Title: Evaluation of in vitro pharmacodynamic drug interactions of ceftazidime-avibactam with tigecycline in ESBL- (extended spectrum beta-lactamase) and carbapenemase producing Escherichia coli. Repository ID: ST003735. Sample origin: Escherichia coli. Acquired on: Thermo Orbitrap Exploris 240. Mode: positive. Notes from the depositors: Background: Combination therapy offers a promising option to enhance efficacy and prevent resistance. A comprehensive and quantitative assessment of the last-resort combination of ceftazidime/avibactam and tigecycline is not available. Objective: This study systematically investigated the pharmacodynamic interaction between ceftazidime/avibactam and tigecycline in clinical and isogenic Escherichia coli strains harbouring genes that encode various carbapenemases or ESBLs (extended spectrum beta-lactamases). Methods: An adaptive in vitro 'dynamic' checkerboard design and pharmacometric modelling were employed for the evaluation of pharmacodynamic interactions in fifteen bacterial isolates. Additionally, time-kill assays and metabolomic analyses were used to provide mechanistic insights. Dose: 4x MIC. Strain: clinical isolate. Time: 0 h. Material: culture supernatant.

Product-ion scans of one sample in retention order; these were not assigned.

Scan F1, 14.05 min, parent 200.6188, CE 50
{"moz": [55.0545, 56.0496, 67.0542, 70.0652, 84.0807, 85.0651, 99.0553, 129.1024, 138.0911, 183.1132, 184.0972],
 "i": [20, 40, 47, 34, 1000, 22, 39, 37, 22, 22, 26]}

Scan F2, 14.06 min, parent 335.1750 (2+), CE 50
{"moz": [84.0444, 86.0604, 114.0899, 115.0861, 126.1412, 128.5729, 145.3278, 166.6802, 189.0863, 228.3933, 228.4253, 264.9177, 313.4835, 393.7138],
 "i": [61, 115, 66, 83, 53, 55, 48, 51, 70, 158, 1000, 55, 59, 59]}

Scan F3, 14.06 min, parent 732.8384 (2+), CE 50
{"moz": [155.5154, 159.2093, 228.4097, 273.8483, 791.8945, 1032.9097, 1074.1781, 1086.5067],
 "i": [188, 172, 1000, 205, 215, 217, 237, 213]}

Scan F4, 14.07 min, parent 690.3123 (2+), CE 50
{"moz": [143.0820, 155.0808, 171.0774, 187.1076, 209.1017, 228.4178, 234.0835, 259.7927, 419.6912, 454.2312, 538.2300, 721.3651, 798.3379],
 "i": [403, 156, 168, 490, 122, 1000, 136, 134, 167, 174, 141, 138, 189]}

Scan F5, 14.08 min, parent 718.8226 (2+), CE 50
{"moz": [228.4262],
 "i": [1000]}

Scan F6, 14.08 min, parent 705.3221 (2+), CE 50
{"moz": [153.7643, 228.4058, 228.4380, 289.5613, 333.3895, 349.4000, 442.7400, 459.5896, 887.8820, 987.7501],
 "i": [123, 1000, 398, 119, 138, 130, 125, 145, 142, 167]}

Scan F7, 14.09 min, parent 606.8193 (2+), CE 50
{"moz": [129.1023, 143.0817, 147.1136, 171.0766, 171.4395, 228.4072, 712.3502, 797.4233, 799.8702, 833.3385, 936.2881],
 "i": [212, 224, 177, 353, 151, 1000, 169, 300, 151, 140, 160]}

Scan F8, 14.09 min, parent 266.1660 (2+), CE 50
{"moz": [70.0652, 74.1476, 74.7598, 80.2064, 84.0806, 110.0714, 121.0841, 129.1021, 228.4171, 249.1358, 367.7981],
 "i": [140, 63, 60, 60, 419, 447, 86, 105, 1000, 124, 66]}

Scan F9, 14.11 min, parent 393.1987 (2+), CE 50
{"moz": [84.0807, 86.0599, 124.3904, 129.1027, 130.0864, 153.0668, 195.0768, 201.1721, 228.4174, 228.4431, 350.2464, 398.1800, 568.2474, 611.2900],
 "i": [420, 297, 44, 122, 108, 68, 126, 43, 1000, 82, 39, 77, 90, 107]}

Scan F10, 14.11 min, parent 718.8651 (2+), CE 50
{"moz": [171.0766, 187.1086, 228.4174, 228.4434, 244.1297, 357.1775, 384.1724, 542.5259, 688.2426, 718.8651, 746.1328, 1063.5137],
 "i": [106, 176, 1000, 89, 70, 82, 68, 61, 69, 536, 80, 86]}

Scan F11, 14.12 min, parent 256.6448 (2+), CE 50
{"moz": [68.2259, 70.0648, 83.0608, 84.0806, 86.0963, 95.0123, 98.0601, 98.0964, 110.0711, 112.0761, 112.1117, 122.5821, 126.0555, 129.1025, 139.0863, 178.1339, 195.1499, 223.1432, 228.4141, 240.1711, 247.2064],
 "i": [43, 249, 47, 750, 59, 40, 457, 1000, 418, 70, 46, 40, 85, 169, 197, 65, 71, 282, 73, 56, 37]}

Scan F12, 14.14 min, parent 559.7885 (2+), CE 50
{"moz": [117.7558, 120.0809, 129.1030, 143.0821, 164.7329, 173.9325, 228.4020, 228.4342, 265.5353, 288.6848, 323.3428, 559.7897],
 "i": [217, 406, 261, 318, 264, 238, 1000, 732, 207, 234, 221, 656]}

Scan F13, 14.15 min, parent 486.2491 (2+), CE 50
{"moz": [107.4281, 127.0866, 129.1027, 133.1568, 173.0567, 228.4177, 364.7067, 446.2400, 493.8163],
 "i": [213, 222, 699, 224, 273, 1000, 344, 214, 211]}

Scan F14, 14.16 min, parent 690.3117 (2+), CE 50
{"moz": [228.3433, 228.4143, 228.4698, 788.3770],
 "i": [170, 1000, 213, 192]}

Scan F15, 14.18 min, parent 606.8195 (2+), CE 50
{"moz": [129.1027, 130.0867, 153.1755, 171.0771, 182.1228, 228.3988, 228.4309, 240.9401, 581.1116, 605.2081, 797.4305],
 "i": [169, 178, 126, 206, 117, 563, 1000, 118, 143, 145, 144]}

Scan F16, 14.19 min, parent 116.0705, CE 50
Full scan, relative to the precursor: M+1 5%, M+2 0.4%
{"moz": [70.0650, 116.0705],
 "i": [1000, 217]}

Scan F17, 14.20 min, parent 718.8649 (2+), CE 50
{"moz": [156.6166, 171.0770, 187.1078, 228.4018, 228.4334, 326.1482, 357.1754, 625.3004, 625.8171, 683.3506, 718.8644, 1063.5303],
 "i": [63, 178, 324, 178, 174, 67, 106, 223, 121, 140, 1000, 130]}

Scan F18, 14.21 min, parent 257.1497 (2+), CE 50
{"moz": [62.3270, 70.0652, 72.0806, 84.0807, 86.0965, 86.7558, 98.0600, 98.0964, 110.0712, 112.1121, 119.9613, 126.0554, 129.1030, 139.0870, 156.0788, 193.0765, 211.1448, 223.1443, 228.4227, 240.1707, 488.0218],
 "i": [33, 265, 46, 639, 76, 40, 505, 1000, 353, 52, 38, 92, 75, 135, 61, 43, 54, 297, 196, 78, 40]}

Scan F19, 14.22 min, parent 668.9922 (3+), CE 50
{"moz": [187.1073, 228.3992, 228.4317, 289.6204, 391.5736, 647.6612, 647.9960, 668.9928, 770.3892, 1180.6516, 1650.7268],
 "i": [115, 599, 1000, 107, 102, 348, 370, 138, 147, 110, 118]}

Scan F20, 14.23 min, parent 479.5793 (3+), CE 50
{"moz": [188.7809, 228.4173, 437.0722, 1074.4014],
 "i": [188, 1000, 194, 212]}

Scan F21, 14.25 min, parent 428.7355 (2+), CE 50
{"moz": [94.5557, 95.9673, 101.0708, 129.1028, 207.1942, 228.4114, 331.2083, 349.0927, 364.7046, 371.8614, 446.2344, 631.3557],
 "i": [242, 239, 304, 772, 217, 1000, 521, 215, 333, 212, 482, 414]}

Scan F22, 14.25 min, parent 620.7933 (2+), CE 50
{"moz": [129.1035, 168.0861, 197.9202, 203.4691, 206.8451, 228.3918, 228.4452, 361.4106, 734.3509],
 "i": [345, 328, 381, 345, 364, 936, 1000, 352, 360]}

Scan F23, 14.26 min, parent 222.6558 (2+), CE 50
{"moz": [50.1666, 60.0555, 70.0650, 82.0652, 84.5688, 86.0964, 89.0975, 92.0493, 109.9778, 114.2912, 134.9157, 145.1738, 150.0915, 162.0911, 175.1192, 178.0855, 179.8313, 196.0975, 206.0815, 211.9506, 228.4174, 288.2023],
 "i": [47, 265, 1000, 265, 51, 111, 139, 69, 48, 49, 49, 50, 98, 101, 105, 80, 54, 103, 138, 57, 964, 90]}

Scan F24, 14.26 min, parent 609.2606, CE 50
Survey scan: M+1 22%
{"moz": [70.0652, 84.0809, 86.0601, 95.8822, 217.1189, 252.9498],
 "i": [520, 1000, 262, 271, 429, 250]}

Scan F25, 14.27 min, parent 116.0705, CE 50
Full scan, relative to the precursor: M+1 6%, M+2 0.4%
{"moz": [70.0651, 116.0706],
 "i": [1000, 216]}

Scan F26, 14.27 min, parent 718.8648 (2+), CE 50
{"moz": [171.0768, 187.1076, 193.8331, 208.1086, 228.4171, 357.1773, 412.0092, 526.7795, 625.2935, 633.8128, 683.3502, 718.8669, 822.4161, 893.4109, 1035.5199, 1063.5151, 1249.5718],
 "i": [161, 200, 40, 52, 473, 73, 38, 47, 195, 56, 131, 1000, 42, 61, 44, 68, 49]}

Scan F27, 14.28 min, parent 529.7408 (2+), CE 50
{"moz": [111.7115, 129.1025, 228.3664, 228.4178],
 "i": [195, 305, 208, 1000]}

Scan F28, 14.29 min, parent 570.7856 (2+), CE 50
{"moz": [127.0865, 129.1021, 140.8810, 155.0807, 176.4858, 228.4175, 396.9091, 672.5872, 769.3792],
 "i": [123, 693, 104, 109, 92, 1000, 112, 110, 171]}

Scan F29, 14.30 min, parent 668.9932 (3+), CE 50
{"moz": [171.0763, 187.1082, 228.4272, 269.8684, 357.1763, 440.5754, 602.3093, 647.6666, 647.9995, 648.3336, 770.3951, 784.3853, 855.4243],
 "i": [121, 374, 538, 83, 108, 99, 96, 1000, 839, 417, 129, 138, 114]}

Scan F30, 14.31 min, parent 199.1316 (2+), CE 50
{"moz": [50.6267, 58.4085, 60.8755, 70.0288, 70.0653, 72.0809, 80.0017, 84.0445, 84.0806, 86.0964, 87.1963, 110.0712, 116.0346, 118.9192, 156.0769, 177.7856, 220.6819, 228.3978, 228.4278, 241.3987, 253.7934, 333.6896],
 "i": [72, 83, 72, 242, 125, 139, 65, 224, 1000, 250, 82, 448, 286, 69, 552, 71, 64, 118, 305, 70, 75, 73]}

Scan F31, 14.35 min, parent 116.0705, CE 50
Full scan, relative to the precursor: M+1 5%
{"moz": [70.0650, 116.0705],
 "i": [1000, 224]}

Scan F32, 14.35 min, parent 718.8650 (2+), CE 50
{"moz": [171.0769, 172.1062, 183.4839, 187.1089, 228.4257, 379.5141, 514.5641, 628.9402, 718.8615, 1170.7595],
 "i": [172, 74, 81, 217, 477, 80, 79, 77, 1000, 85]}

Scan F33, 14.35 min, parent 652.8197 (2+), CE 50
{"moz": [137.5354, 147.0763, 152.0819, 169.1106, 197.1044, 228.4070, 299.9107, 302.1224, 643.8243, 652.8205, 758.3779],
 "i": [196, 254, 185, 187, 304, 1000, 191, 193, 176, 992, 292]}

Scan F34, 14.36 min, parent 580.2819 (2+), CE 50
{"moz": [187.4846, 209.5754, 228.4052, 228.4362, 268.0405, 435.2910],
 "i": [170, 177, 1000, 358, 168, 205]}

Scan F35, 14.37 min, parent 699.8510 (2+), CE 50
{"moz": [157.0784, 158.6631, 171.0760, 171.4469, 228.4116, 359.2377, 388.2166, 854.1061, 983.4893, 1122.1630],
 "i": [307, 284, 486, 246, 1000, 272, 431, 280, 676, 343]}

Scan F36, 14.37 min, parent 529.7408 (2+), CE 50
{"moz": [110.3460, 166.0869, 186.6544, 193.7465, 228.4065, 228.4383, 323.2941, 538.1479, 542.4940, 656.8334, 758.9583, 1026.8369],
 "i": [133, 126, 121, 126, 1000, 290, 123, 139, 131, 119, 121, 148]}

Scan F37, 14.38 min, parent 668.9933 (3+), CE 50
{"moz": [155.0818, 167.0833, 169.1078, 171.0764, 187.1076, 228.4172, 275.2930, 357.1776, 394.6038, 563.2849, 602.3060, 647.3634, 647.6658, 647.9927, 648.3334, 668.9932, 770.3968, 869.4230, 1331.4327],
 "i": [140, 160, 152, 294, 386, 316, 151, 156, 121, 176, 353, 173, 1000, 917, 475, 196, 178, 177, 168]}

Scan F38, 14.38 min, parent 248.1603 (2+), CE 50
{"moz": [56.0494, 57.2254, 62.2870, 70.0650, 74.0600, 84.0807, 101.1071, 110.0600, 114.0550, 129.1023, 130.0863, 140.6273, 147.1125, 156.0651, 160.0602, 161.7910, 202.0710, 228.4117, 248.1600],
 "i": [79, 26, 29, 100, 282, 1000, 36, 59, 106, 226, 233, 27, 180, 52, 41, 28, 34, 248, 47]}

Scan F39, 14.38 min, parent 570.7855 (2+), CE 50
{"moz": [127.0871, 129.1019, 155.0831, 159.1689, 173.0555, 228.4139, 228.7496, 244.1650, 261.3319, 373.5535, 597.3394, 769.3885],
 "i": [275, 1000, 140, 118, 182, 456, 130, 172, 140, 125, 245, 336]}

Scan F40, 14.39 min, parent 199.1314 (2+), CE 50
{"moz": [56.0495, 60.0442, 67.0543, 69.0698, 70.0286, 72.0808, 83.0605, 84.0442, 84.0807, 85.0840, 86.0963, 95.0606, 110.0712, 116.0342, 156.0767, 228.4188, 269.1589],
 "i": [56, 21, 35, 26, 264, 21, 26, 145, 1000, 20, 87, 44, 436, 342, 428, 67, 23]}

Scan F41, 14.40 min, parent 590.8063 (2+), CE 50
{"moz": [127.0865, 129.1026, 155.0807, 161.4022, 228.4055, 228.4362, 244.1639, 521.7789, 590.8051, 909.4657, 937.4552],
 "i": [297, 217, 202, 146, 1000, 336, 193, 170, 478, 323, 229]}

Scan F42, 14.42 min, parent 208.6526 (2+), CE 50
{"moz": [55.2242, 60.0557, 62.1473, 69.0696, 70.0650, 72.4158, 82.5429, 84.0446, 84.0807, 84.7257, 85.0646, 86.0965, 112.0871, 129.1026, 130.0860, 138.1272, 157.1079, 158.4337, 181.0972, 228.4035, 228.4364, 242.1973],
 "i": [52, 85, 44, 66, 1000, 52, 53, 143, 838, 44, 62, 159, 173, 79, 92, 50, 106, 51, 60, 292, 185, 94]}

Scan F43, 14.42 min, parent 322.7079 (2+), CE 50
{"moz": [70.0649, 72.0805, 84.0444, 84.0807, 86.0964, 101.7314, 105.2938, 129.1018, 138.5543, 175.1191, 201.1235, 228.4267, 334.3656, 516.3133],
 "i": [93, 70, 52, 1000, 212, 46, 48, 98, 44, 105, 62, 155, 45, 98]}

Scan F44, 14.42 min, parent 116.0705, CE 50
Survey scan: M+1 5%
{"moz": [70.0651, 116.0706],
 "i": [1000, 204]}

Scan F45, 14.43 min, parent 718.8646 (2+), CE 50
{"moz": [150.4185, 228.4090, 323.3217, 718.8661],
 "i": [213, 1000, 204, 545]}

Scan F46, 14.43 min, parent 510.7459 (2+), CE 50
{"moz": [153.5714, 163.4645, 206.2483, 228.3941, 228.4247, 427.7648, 829.9954, 917.1726, 1019.9229],
 "i": [63, 56, 57, 148, 1000, 64, 62, 62, 64]}

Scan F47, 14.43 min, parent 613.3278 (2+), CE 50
{"moz": [129.1032, 136.0519, 167.0925, 195.0872, 222.0883, 228.3514, 228.4140, 228.4621, 239.1140, 247.3449, 262.1396, 352.1994, 426.1881, 535.4559, 613.3224, 746.5611],
 "i": [163, 126, 155, 250, 164, 147, 892, 183, 1000, 131, 170, 323, 122, 163, 264, 131]}

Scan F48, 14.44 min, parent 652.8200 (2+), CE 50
{"moz": [159.0770, 159.0974, 228.4044, 228.4351, 384.4086, 586.1486, 588.7930, 630.8219, 652.8197, 894.1769],
 "i": [372, 322, 982, 653, 270, 327, 377, 412, 1000, 313]}

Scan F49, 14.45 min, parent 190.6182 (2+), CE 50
{"moz": [56.0495, 67.0541, 84.0807, 85.0842, 86.0965, 93.0444, 95.0603, 110.0712, 111.0750, 156.0766, 157.0802, 228.4224],
 "i": [92, 30, 1000, 74, 67, 22, 32, 491, 24, 370, 33, 66]}

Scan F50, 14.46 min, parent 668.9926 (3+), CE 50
{"moz": [171.0769, 174.9899, 187.1080, 192.9850, 197.1021, 228.4176, 237.1353, 307.4096, 378.2403, 647.6625, 647.9898, 648.3281, 869.4346],
 "i": [183, 97, 250, 111, 113, 1000, 99, 108, 107, 907, 737, 476, 188]}

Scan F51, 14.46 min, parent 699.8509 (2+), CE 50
{"moz": [147.1131, 151.5635, 167.9583, 171.0761, 228.4103, 230.2150, 242.1146, 253.5455, 337.4942, 388.2215, 699.8442, 983.4929, 1011.4736],
 "i": [152, 167, 161, 395, 1000, 134, 184, 178, 176, 328, 260, 557, 272]}

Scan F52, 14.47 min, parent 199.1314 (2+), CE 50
{"moz": [56.0495, 67.0541, 70.0287, 84.0441, 84.0807, 85.0840, 86.0965, 95.0604, 110.0712, 116.0342, 156.0768, 228.4167, 251.1510, 269.1596],
 "i": [72, 39, 79, 47, 1000, 22, 90, 39, 484, 94, 435, 23, 23, 37]}

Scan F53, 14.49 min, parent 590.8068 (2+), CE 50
{"moz": [127.0873, 129.1024, 147.1124, 226.1572, 228.4179, 244.1634, 301.1878, 485.3656, 590.8076, 684.3456, 712.3330, 852.4357, 909.4595, 925.3874, 1156.6713],
 "i": [323, 323, 184, 174, 1000, 214, 252, 194, 521, 284, 334, 538, 387, 195, 218]}

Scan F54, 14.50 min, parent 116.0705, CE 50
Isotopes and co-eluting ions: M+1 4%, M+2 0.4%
{"moz": [70.0651, 116.0706],
 "i": [1000, 212]}

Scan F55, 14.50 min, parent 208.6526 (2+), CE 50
{"moz": [56.0496, 60.0556, 67.0544, 69.0698, 70.0650, 84.0807, 85.0649, 86.0963, 98.0601, 112.0868, 129.1026, 130.0862, 138.1278, 140.0817, 147.1129, 157.1082, 181.0973, 183.1496, 225.1712, 228.4288, 242.1971, 288.2021],
 "i": [36, 104, 53, 62, 919, 1000, 67, 172, 45, 192, 103, 138, 37, 33, 37, 129, 35, 76, 54, 44, 93, 38]}

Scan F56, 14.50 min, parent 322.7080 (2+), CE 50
{"moz": [70.0653, 72.0808, 84.0446, 84.0807, 85.0837, 86.0964, 102.0547, 116.0709, 129.1026, 141.8278, 158.0925, 175.1188, 201.1241, 213.4852, 228.4176, 232.4107, 239.4674, 271.1778, 516.3151, 619.2352],
 "i": [105, 125, 29, 1000, 23, 259, 32, 53, 85, 22, 37, 92, 64, 24, 223, 23, 27, 43, 51, 27]}

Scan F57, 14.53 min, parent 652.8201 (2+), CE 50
{"moz": [145.7913, 187.6783, 228.3518, 228.4066, 228.4552, 228.4995, 394.8856, 933.8162, 1287.2604],
 "i": [152, 171, 257, 1000, 515, 198, 183, 187, 239]}

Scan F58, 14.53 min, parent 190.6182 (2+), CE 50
{"moz": [56.0495, 67.0542, 69.0699, 83.0604, 84.0807, 86.0965, 95.0606, 110.0712, 156.0767, 228.4172, 269.1616],
 "i": [62, 25, 20, 25, 1000, 81, 38, 480, 402, 89, 32]}

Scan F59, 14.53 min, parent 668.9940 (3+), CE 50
{"moz": [150.9093, 160.8758, 171.0782, 187.1082, 204.1568, 228.4211, 278.0794, 470.4055, 601.9958, 647.6633, 647.9941, 648.3250, 798.5461],
 "i": [266, 251, 391, 428, 275, 1000, 329, 279, 296, 979, 962, 316, 289]}

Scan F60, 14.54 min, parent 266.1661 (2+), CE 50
{"moz": [60.0556, 61.7134, 69.0701, 70.0651, 72.1421, 80.8710, 84.0808, 86.0965, 90.5496, 110.0712, 112.0872, 129.1026, 130.0860, 157.1089, 178.4415, 225.1713, 228.4173, 228.4427, 249.1339, 388.7796, 531.3201],
 "i": [94, 48, 83, 461, 48, 43, 868, 151, 50, 232, 70, 136, 55, 82, 48, 62, 1000, 70, 49, 43, 45]}
